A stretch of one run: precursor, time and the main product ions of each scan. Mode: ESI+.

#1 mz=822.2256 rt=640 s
strong (>30%): 802.8939 803.2221 803.5618 803.8839 820.2391 820.5637 822.2244
medium (5-30%): 87.0411 175.1325 786.5481 797.5586 804.2276 819.5907 819.9055

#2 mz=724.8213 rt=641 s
strong (>30%): 685.4393 686.4360 706.1495 706.4799 724.8190
medium (5-30%): 87.0424 175.1324 389.2536 445.2756 706.8135 707.1475 721.5040 722.4959 723.1630

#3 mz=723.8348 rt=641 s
strong (>30%): 685.4340 686.4371 706.1470
medium (5-30%): 87.0432 117.0897 187.0378 283.2628 337.1062 706.3207 706.4762 706.8198 720.4903 721.4935 723.8367

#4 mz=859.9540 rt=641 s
strong (>30%): 87.0433 99.0789 795.5460 802.8838 803.2224 803.5507 803.8870 853.5898 857.6769 859.9462
medium (5-30%): 81.0303 101.0948 525.3417 641.9361

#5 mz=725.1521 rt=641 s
strong (>30%): 685.4352 706.1531 706.4815 725.1544
medium (5-30%): 87.0407 302.2057 686.4357 706.8169 722.5195 723.1600 723.4954
weak (<5%): 117.0894 707.1414 721.4850

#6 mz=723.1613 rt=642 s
strong (>30%): 685.4331
medium (5-30%): 81.0286 87.0441 229.1403 295.8569 686.4425 706.1490 719.4833 720.4573 720.5708 721.4704 721.5046 721.6125 723.1630

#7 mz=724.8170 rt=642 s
strong (>30%): 685.4349 724.8165
medium (5-30%): 87.0427 99.0801 117.0893 175.1301 233.1736 686.4398 706.1486 706.4858 706.8281 721.4969 723.1572
weak (<5%): 687.4426

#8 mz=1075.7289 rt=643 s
strong (>30%): 1075.7302
medium (5-30%): 87.0421 145.0841 1047.7168 1048.2180 1048.7068 1073.2480 1073.7395
weak (<5%): 365.1357 389.2483 786.5773 861.5895 1048.1207 1053.2172

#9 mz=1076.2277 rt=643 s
strong (>30%): 1073.7350 1076.2284
medium (5-30%): 81.0273 87.0428 117.0894 148.9539 1047.7150 1048.2352 1048.7174 1049.2218 1053.2064 1073.2499 1074.2411
weak (<5%): 824.5508

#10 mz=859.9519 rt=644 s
strong (>30%): 99.0785 117.0919 496.3338 525.3516 802.8816 803.2206 803.5436 803.5985 853.5841 859.9520
medium (5-30%): 409.2621 438.2900 679.4681 795.5367

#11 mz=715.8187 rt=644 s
strong (>30%): 715.8147
medium (5-30%): 87.0430 99.0809 117.0891 203.1339 214.1376 295.8552 330.2268 337.1071 429.2847 647.4322 713.5768 713.8275 714.1708

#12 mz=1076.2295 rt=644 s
strong (>30%): 1076.2281
medium (5-30%): 1047.7218 1048.2267 1073.2493 1073.7521 1074.2499
weak (<5%): 87.0421 203.1292 255.8186 417.2436 1048.7407 1053.7191 1054.2233 1073.8813

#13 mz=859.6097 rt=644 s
strong (>30%): 467.3075 525.3532 795.5417 803.2244 803.5591 859.6110
medium (5-30%): 175.1360 233.1741 438.2823 583.8815 802.8879 803.8732 804.2299 857.6343

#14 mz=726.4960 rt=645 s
strong (>30%): 685.4332 724.8195
medium (5-30%): 87.0432 200.1208 686.4390 706.1497 706.4784 706.8163 723.1639 723.4946 723.8316 724.1776 724.4932 726.5049

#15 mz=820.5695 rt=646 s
strong (>30%): 175.1351 802.8840 803.2167 803.5524 816.5706 818.5833 818.9034 820.5750
medium (5-30%): 87.0432 421.9493 506.3298 719.4993 817.0573 817.5555

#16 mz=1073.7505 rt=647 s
strong (>30%): 87.0425 117.0896 233.1731 621.4249 1052.7426 1053.2358 1053.7174 1073.7538
medium (5-30%): 203.1264 545.3660 804.2214 861.9780 1030.7289 1069.7225

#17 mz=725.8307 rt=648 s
strong (>30%): 725.8301
medium (5-30%): 87.0431 117.0890 438.2916 685.4360 686.4445 723.1638 723.4980 723.8289 724.1695
weak (<5%): 99.0791 175.1320 233.1721 722.5012

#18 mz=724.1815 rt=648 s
strong (>30%): 87.0426 117.0894 685.4323
medium (5-30%): 81.0291 99.0805 175.1349 438.2896 621.4218 679.4627 686.4337 706.1571 721.5120 722.4991 724.1766

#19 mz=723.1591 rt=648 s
strong (>30%): 87.0430 117.0903 325.2182 685.4384 686.4451 721.4995 723.1656
medium (5-30%): 81.0286 200.1148 233.1695 679.4562 718.1733 718.5082 720.4858

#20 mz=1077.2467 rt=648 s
strong (>30%): 1075.7235 1077.2417
medium (5-30%): 87.0429 1073.2343 1073.7443 1074.2637 1074.7803 1075.2804 1075.6536
weak (<5%): 233.1753 969.6612 1047.7306 1073.6466 1075.5795

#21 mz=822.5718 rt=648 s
strong (>30%): 802.8878 803.2158 820.5594 822.5677
medium (5-30%): 87.0424 117.0918 679.4543 786.5240 797.5324 803.5531 803.8870 819.8946 820.2375 820.9070

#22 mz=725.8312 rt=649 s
strong (>30%): 725.8312
medium (5-30%): 87.0424 685.4325 686.4319 723.1603 723.5037 723.8387 724.1735
weak (<5%): 99.0798 117.0891 175.1339 215.1443 267.1750 344.8973

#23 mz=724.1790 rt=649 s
strong (>30%): 685.4348 686.4464 722.5278
medium (5-30%): 117.0892 175.1312 186.1244 233.1731 267.1747 525.3485 679.4529 706.1536 718.1759 721.4985 724.1731

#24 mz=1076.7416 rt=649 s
strong (>30%): 1076.7384
medium (5-30%): 87.0433 1053.2192 1073.2533 1073.7421 1074.2584 1074.7709
weak (<5%): 99.0816 203.1230 664.2786 1052.7242 1053.7335 1073.1659 1074.1475

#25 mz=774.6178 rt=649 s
strong (>30%): 706.6276 707.6354
medium (5-30%): 175.1300 312.2284 337.0961 706.5428 706.5665 706.7153 708.6262 725.8337 728.6010 729.6013 770.6136 774.6173

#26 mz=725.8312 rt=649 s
strong (>30%): 725.8312
medium (5-30%): 685.4359 686.4359 723.1750 723.4935 723.8422 724.1769
weak (<5%): 81.0304 87.0438 305.8731 389.2555 505.3329 706.4969 724.2532

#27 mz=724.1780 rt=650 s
strong (>30%): 87.0428 685.4385 686.4411 724.1804
medium (5-30%): 115.0768 117.0880 175.1331 389.2537 409.2677 505.3359 563.3803 621.4125 679.4610 722.5178

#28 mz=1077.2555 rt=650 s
strong (>30%): 1075.7321 1077.2434
medium (5-30%): 87.0418 1073.2495 1073.7607 1074.2582 1075.2566
weak (<5%): 233.1712 795.5417 853.5886 911.6337 1074.7465 1075.0063 1075.3289

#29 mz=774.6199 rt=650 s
strong (>30%): 706.6288 707.6392
medium (5-30%): 314.2050 337.1063 708.6548 725.8201 726.1622 726.5072 728.5901 771.6517 772.0466 772.5251 772.6093 774.6315

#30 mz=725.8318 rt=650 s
strong (>30%): 725.8300
medium (5-30%): 685.4365 723.1658 723.4973 723.8408 724.1783
weak (<5%): 87.0418 99.0789 117.0901 175.1315 233.1741 305.8687 389.2560 686.4353

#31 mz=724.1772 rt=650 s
strong (>30%): 447.2938 467.3068 685.4373 686.4334 721.5115 724.1778
medium (5-30%): 117.0895 175.1331 247.8288 305.8730 389.2515 505.3311 621.4113 679.4641

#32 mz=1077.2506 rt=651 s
strong (>30%): 1075.7274 1077.2509
medium (5-30%): 737.5021 1073.7465 1074.2703 1074.7668 1075.2562
weak (<5%): 87.0419 621.4051 912.6365 1052.7015 1053.2153 1073.2599 1073.6899

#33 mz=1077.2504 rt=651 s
strong (>30%): 1077.2494
medium (5-30%): 1053.2240 1073.7426 1074.2694 1074.7783 1075.2559 1075.7224
weak (<5%): 87.0414 203.1253 338.1079 563.3746 680.4572 1052.9990 1073.2471

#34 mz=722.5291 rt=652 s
strong (>30%): 99.0765 175.1300 233.1747 244.1662 302.2093 305.8706 325.2175 409.2680 447.2945 505.3275 563.3742 621.4236 679.4567 685.4345

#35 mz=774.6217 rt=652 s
strong (>30%): 706.6317 707.6340 725.8267
medium (5-30%): 269.1438 365.1337 429.2886 633.4160 707.5211 725.4758 726.1525 769.2000 771.0047 772.0309 772.5380

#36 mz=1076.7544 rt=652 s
strong (>30%): 1076.7451
medium (5-30%): 1074.2731 1074.7574
weak (<5%): 87.0427 505.3300 563.3868 738.5043 795.5453 853.5914 911.6406 969.6645 1053.2612 1073.2426 1073.7456

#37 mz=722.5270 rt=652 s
strong (>30%): 87.0420 99.0801 115.0740 117.0888 175.1329 186.1246 389.2513 409.2690 438.2868 496.3266 554.3659 563.3781 679.4578 685.4333

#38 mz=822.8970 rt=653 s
strong (>30%): 820.5685 822.9011
medium (5-30%): 87.0417 99.0788 175.1338 496.3269 802.8767 803.2191 803.5658 819.8870 820.2367 820.6485 820.9237 821.2582

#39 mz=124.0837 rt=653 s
strong (>30%): 124.0854
weak (<5%): 83.0600 83.0829 108.0782 112.9467

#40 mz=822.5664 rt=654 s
strong (>30%): 822.5651
medium (5-30%): 226.9495 615.5777 725.4921 786.5292 802.8918 803.5538 819.9100 820.2318 820.5781 820.9144
weak (<5%): 87.0418 438.2793 554.3734

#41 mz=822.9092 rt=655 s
strong (>30%): 822.9026
medium (5-30%): 117.0899 226.9514 467.3147 802.8820 803.2305 803.5498 819.5866 819.6415 819.9052 820.2332 820.5748 820.9078 821.2367

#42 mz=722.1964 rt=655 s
strong (>30%): 99.0786 117.0902 175.1334 305.8689 389.2550 409.2649 438.2871 447.2882 467.3085 505.3307 563.3735 621.4154 679.4570 685.4401

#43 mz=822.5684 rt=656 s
strong (>30%): 822.5680
medium (5-30%): 233.1756 467.3140 737.5018 819.8913 820.2310 820.5710 820.9136
weak (<5%): 115.0756 117.0877 175.1368 438.2866 803.5479 815.2457

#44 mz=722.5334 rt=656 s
strong (>30%): 99.0782 117.0887 175.1322 305.8728 363.9137 389.2477 438.2820 447.2883 467.8084 496.3353 496.8326 505.3344 621.4150 679.4573

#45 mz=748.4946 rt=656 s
strong (>30%): 725.5014 725.8315 726.1655 744.8325 745.1644
medium (5-30%): 365.1358 725.1528 726.5032 726.8403 744.4977 745.4874 745.8282 746.8440 748.4913

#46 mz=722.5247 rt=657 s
strong (>30%): 99.0792 117.0895 305.8698 380.2413 389.2532 409.2679 438.2893 447.2909 467.3047 496.3333 554.3712 621.4163 679.4581 685.4308

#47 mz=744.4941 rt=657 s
strong (>30%): 725.4991 725.8284 726.5032 742.5152 744.4917
medium (5-30%): 157.1173 203.1322 295.8543 676.6240 725.6140 726.1005 726.1603 740.5846 742.8477

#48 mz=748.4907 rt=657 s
strong (>30%): 725.4924 725.8320 726.1665 726.4998 744.8349 745.1768
medium (5-30%): 226.9485 337.1067 365.1314 726.8339 744.5052 745.4863 745.5201 745.8354

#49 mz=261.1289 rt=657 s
strong (>30%): 261.1260
weak (<5%): 90.9746 107.9684 172.9772 215.1024 258.0044

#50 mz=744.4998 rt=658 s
strong (>30%): 725.4925 725.8304 726.1708 744.4996
medium (5-30%): 87.0428 200.1180 229.1353 316.2159 337.0868 365.1313 723.9869 726.4996 742.5031 742.8458

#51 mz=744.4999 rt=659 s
strong (>30%): 725.4993 725.8318 726.1628 744.4988
medium (5-30%): 87.0432 117.0938 226.9498 676.6134 726.5078 741.2191 742.5269 742.8468
weak (<5%): 200.1229 229.1409

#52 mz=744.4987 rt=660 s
strong (>30%): 725.4916 725.8347 744.5001
medium (5-30%): 87.0415 117.0860 430.9129 726.1630 726.5043 741.5043 742.5059 742.8436
weak (<5%): 81.0318 99.0753 175.1333

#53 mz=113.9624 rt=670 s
strong (>30%): 90.9463 113.9627
medium (5-30%): 100.9422 108.9575
weak (<5%): 99.0059 100.0054

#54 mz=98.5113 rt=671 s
strong (>30%): 87.0037 96.0083 97.0100
medium (5-30%): 88.0031 90.9463
weak (<5%): 74.9743 78.0117 80.9697 88.9430 89.9622

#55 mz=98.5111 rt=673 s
strong (>30%): 87.0027 96.0086
medium (5-30%): 77.9980 86.0059 90.9462 97.0082
weak (<5%): 80.9737 81.0282 87.9987 89.9600

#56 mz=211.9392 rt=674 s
strong (>30%): 105.0328 149.0593 188.9242 193.9265 211.9388
medium (5-30%): 84.9578 142.9957 146.8919 170.8438 175.9307 177.9671 180.9159 196.9603 206.9359

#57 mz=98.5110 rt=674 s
strong (>30%): 87.0042 96.0088 97.0085
medium (5-30%): 80.9742 82.9986 89.9664 90.9457 95.0101
weak (<5%): 77.9955 81.9367 88.9496 89.9483 92.9440

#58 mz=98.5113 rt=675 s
strong (>30%): 87.0028 96.0081
medium (5-30%): 82.9994 86.0061 88.0023 90.9495 95.0111 97.0082
weak (<5%): 74.9414

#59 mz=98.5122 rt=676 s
strong (>30%): 87.0029 96.0090
medium (5-30%): 77.9983 90.9473 97.0095
weak (<5%): 74.9519 77.0001 77.9725 88.0043 88.0225 89.9421

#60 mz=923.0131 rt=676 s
strong (>30%): 677.9737 789.9860 923.0140
medium (5-30%): 247.9339 250.9113 319.9340 321.9279 431.9458 453.9498 543.9639 545.9545 565.9722 678.9561 790.9907

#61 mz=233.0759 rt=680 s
strong (>30%): 211.9412 233.0775
medium (5-30%): 105.0315 149.9379 149.9828 170.9110 187.9901 188.9234 191.9361 193.9294 203.9340 211.8823 215.0250 220.9469

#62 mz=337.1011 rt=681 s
strong (>30%): 337.1039
medium (5-30%): 330.8467
weak (<5%): 98.9842 232.8671 250.8771 252.8559 283.9931 285.8955 307.1142 311.0351 312.8349 313.0536 314.8771 332.8728

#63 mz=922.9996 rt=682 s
strong (>30%): 565.9680 677.9744 789.9916
medium (5-30%): 245.9359 247.9335 319.9368 321.9282 341.9360 431.9479 433.9465 453.9507 566.9578 678.9813 790.9953

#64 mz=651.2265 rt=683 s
strong (>30%): 337.1025
medium (5-30%): 105.0331 263.1115 338.1048 338.1745 482.7417 489.7461 512.9425 515.7040 516.6296 522.7006 557.3615 581.8740 600.6877

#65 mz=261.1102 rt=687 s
strong (>30%): 261.1070
medium (5-30%): 151.1114 170.0468 190.9647 198.9522 215.0283 219.0092 236.9433 239.9687 239.9935 248.1274 248.8987 254.9455 256.8958

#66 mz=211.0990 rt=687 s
strong (>30%): 149.0583
medium (5-30%): 89.0603 105.0341 150.0634 170.9119 188.9243
weak (<5%): 123.0458 133.0879 149.0283 152.9053 158.9742 162.8984 178.9937 205.9674

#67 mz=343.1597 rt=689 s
strong (>30%): 105.0331 163.0745
medium (5-30%): 106.0346 164.0761
weak (<5%): 84.9809 278.8653 283.0261 287.8663 299.3507 299.8784 302.8585 320.8961 323.3802 341.1731

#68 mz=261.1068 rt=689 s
strong (>30%): 261.1093
medium (5-30%): 105.0329 154.9459 190.8813 214.9310 221.0136 238.9156 245.9336 250.9675 256.9399
weak (<5%): 193.7943 211.9174 226.8642 254.0224

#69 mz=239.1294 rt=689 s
strong (>30%): 105.0332 163.0738
medium (5-30%): 106.0393 124.0829 164.0785 170.9107 174.9057 180.9070 188.9220 211.9389 216.9187 224.9499 233.9177 234.9241

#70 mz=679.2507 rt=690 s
strong (>30%): 337.1048 365.1370
medium (5-30%): 105.0442 116.9936 324.8532 338.0737 338.1093 366.1408 370.8818 400.7849 467.0166 537.6130 613.6981 623.6746

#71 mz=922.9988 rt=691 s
strong (>30%): 677.9759 789.9885 923.0118
medium (5-30%): 227.9253 229.9232 247.9330 319.9352 321.9303 341.9336 453.9422 543.9589 565.9603 566.9586 790.9898

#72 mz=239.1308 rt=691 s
strong (>30%): 105.0314 163.0757
medium (5-30%): 117.0892 170.9152 188.9221 191.9394 193.9282 197.9249 211.9425 214.9127 216.9357 221.1230 224.9508 233.9219

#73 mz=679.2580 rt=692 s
strong (>30%): 337.1034 365.1343 366.1422
medium (5-30%): 338.1110 365.0013 424.4424 434.0062 491.7782 504.4744 563.0095 612.6481
weak (<5%): 170.0521 521.9783 541.2323

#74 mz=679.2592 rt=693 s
strong (>30%): 337.1039 365.1354
medium (5-30%): 337.0545 338.1112 366.1400 367.1409 467.0300
weak (<5%): 105.0328 338.0842 402.7844 439.1365 593.5512 611.8280 613.4700

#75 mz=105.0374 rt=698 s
strong (>30%): 77.0374 88.9871 95.0490

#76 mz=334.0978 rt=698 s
strong (>30%): 149.0585
medium (5-30%): 105.0328 150.0623
weak (<5%): 149.0298 197.0106 232.8686 311.8260 330.8327

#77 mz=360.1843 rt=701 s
strong (>30%): 163.0737
medium (5-30%): 105.0307 164.0779 314.8702
weak (<5%): 106.0318 121.0290 149.0427 150.9835 151.1037 154.9649 258.8608 270.9296 278.8521 337.7951

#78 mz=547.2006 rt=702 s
strong (>30%): 337.1028 338.1058
medium (5-30%): 233.0778
weak (<5%): 161.9520 218.9285 239.1304 388.8367 431.7858 440.6957 445.0546 469.0747 507.7586 524.7507 538.9998

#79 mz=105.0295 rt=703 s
strong (>30%): 105.0324
medium (5-30%): 77.0380 95.0466

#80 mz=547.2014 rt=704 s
strong (>30%): 337.1036 338.1115
medium (5-30%): 173.9780 233.0766 233.1092 347.0239 366.0440 424.2886 441.4944 441.7490 444.7898 494.3760 498.3130 526.9915

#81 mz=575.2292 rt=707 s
strong (>30%): 337.1059 365.1339
medium (5-30%): 105.0324 196.9439 226.8748 257.0111 261.1098 283.0268 338.1076 348.8447 366.1449 379.9665 451.2666 533.6390

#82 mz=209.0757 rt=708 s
strong (>30%): 105.0319 149.0595
medium (5-30%): 77.0351 96.0426 138.0934 146.9980 149.1146 154.1237 163.0135 173.1342 174.9823 204.9683
weak (<5%): 148.0501 207.0493

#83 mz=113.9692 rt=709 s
strong (>30%): 90.9464
medium (5-30%): 90.9053 90.9257 96.0044 100.9386 108.9583

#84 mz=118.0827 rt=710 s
strong (>30%): 118.0848
medium (5-30%): 76.9308 90.9041

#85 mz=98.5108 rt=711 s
strong (>30%): 87.0016 96.0077
medium (5-30%): 88.0124 90.9478

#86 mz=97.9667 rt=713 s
strong (>30%): 81.0518 96.0090
medium (5-30%): 78.0019 87.0018 97.9684

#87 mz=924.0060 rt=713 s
strong (>30%): 922.0107
medium (5-30%): 321.9287 677.9796 789.9879
weak (<5%): 247.9307 453.9485 565.9637 675.9761

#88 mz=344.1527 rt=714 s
strong (>30%): 163.0757
medium (5-30%): 105.0326 164.0781
weak (<5%): 106.0365

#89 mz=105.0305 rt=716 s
strong (>30%): 105.0320
medium (5-30%): 77.0379 84.5951 95.0517

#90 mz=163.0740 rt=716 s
strong (>30%): 105.0319 163.0754
medium (5-30%): 77.0390 120.9682 160.0730
weak (<5%): 103.0367 106.0234 118.9700 160.9545

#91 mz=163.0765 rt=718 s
strong (>30%): 105.0320 163.0732
medium (5-30%): 77.0381 86.9672 106.0232 139.9848 149.0674
weak (<5%): 121.9654 122.9615

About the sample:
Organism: Homo sapiens
Mass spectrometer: maXis
Material: feces
Study: Danone fermentation study
Keywords: fecal, fermentation, fermented foods
